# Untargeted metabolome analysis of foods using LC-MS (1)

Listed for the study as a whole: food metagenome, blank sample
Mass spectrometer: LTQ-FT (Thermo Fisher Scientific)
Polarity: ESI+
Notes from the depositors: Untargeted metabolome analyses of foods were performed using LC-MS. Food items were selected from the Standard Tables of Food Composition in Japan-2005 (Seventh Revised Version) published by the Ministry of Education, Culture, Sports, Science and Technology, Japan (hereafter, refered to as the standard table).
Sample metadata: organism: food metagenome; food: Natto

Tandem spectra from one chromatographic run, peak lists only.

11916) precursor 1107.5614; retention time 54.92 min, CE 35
1050.162 132
1049.162 999
1040.241 175
1004.054 147
1000.362 104
967.452 126
934.344 127
907.184 128
808.925 104
668.625 247
667.391 275
666.319 129
648.506 107
400.263 126

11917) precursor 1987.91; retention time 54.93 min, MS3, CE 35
1983.810 828
1980.685 999
1979.933 260
1975.981 367
1965.178 205
1960.737 436
1959.630 196
1954.344 367
1952.609 135
1948.492 226
1945.497 441
1919.683 139
1906.626 224
1880.935 747

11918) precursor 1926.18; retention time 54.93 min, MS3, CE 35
1922.248 265
1920.569 228
1915.572 494
1912.799 58
1907.588 436
1891.763 119
1879.650 999
1871.968 72
1857.770 522
1854.347 61
1853.651 131
1834.414 64
1812.971 150
1783.428 155

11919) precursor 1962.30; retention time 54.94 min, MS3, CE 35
1948.486 417
1941.544 62
1940.826 89
1938.161 90
1933.580 247
1922.199 999
1902.386 121
1877.756 93
1869.389 210
1845.953 56
1838.869 56

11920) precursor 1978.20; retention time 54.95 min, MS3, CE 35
1969.347 122
1966.657 198
1961.530 421
1957.110 124
1935.893 93
1930.910 999
1927.330 120
1911.326 62
1899.215 108
1894.183 80
1876.316 167
1845.664 56
1819.280 41
1682.521 252

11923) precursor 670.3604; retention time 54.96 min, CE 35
652.482 90
505.220 79
410.203 999
408.289 136
363.198 59
263.125 792

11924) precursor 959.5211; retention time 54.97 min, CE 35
943.476 163
895.288 52
844.484 78
838.722 71
830.385 999
814.268 215
813.637 67
812.482 85
802.485 113
731.328 251
634.150 78
616.300 62
600.279 45
457.403 51

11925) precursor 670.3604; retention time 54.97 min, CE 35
652.301 64
505.196 91
411.250 360
410.249 999
409.255 55
408.149 161
363.261 47
264.226 133
263.126 711
261.055 42

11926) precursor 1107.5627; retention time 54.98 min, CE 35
1085.228 136
1054.069 158
1050.110 350
1049.353 999
1048.404 342
1035.502 166
1006.902 123
985.034 223
978.255 122
975.606 140
955.577 204
949.087 160
781.247 123
667.383 229

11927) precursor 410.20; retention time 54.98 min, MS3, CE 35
392.370 79
263.176 791
245.109 999
217.083 344
165.980 76
119.999 40

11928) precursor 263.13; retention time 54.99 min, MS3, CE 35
217.191 406
166.078 999

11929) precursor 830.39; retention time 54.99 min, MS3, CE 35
812.462 999
802.508 509
785.322 211
782.864 98
767.442 138
731.414 406
728.462 212
716.623 81
701.437 435
644.399 157
643.045 116
599.404 115
545.398 163
345.413 80
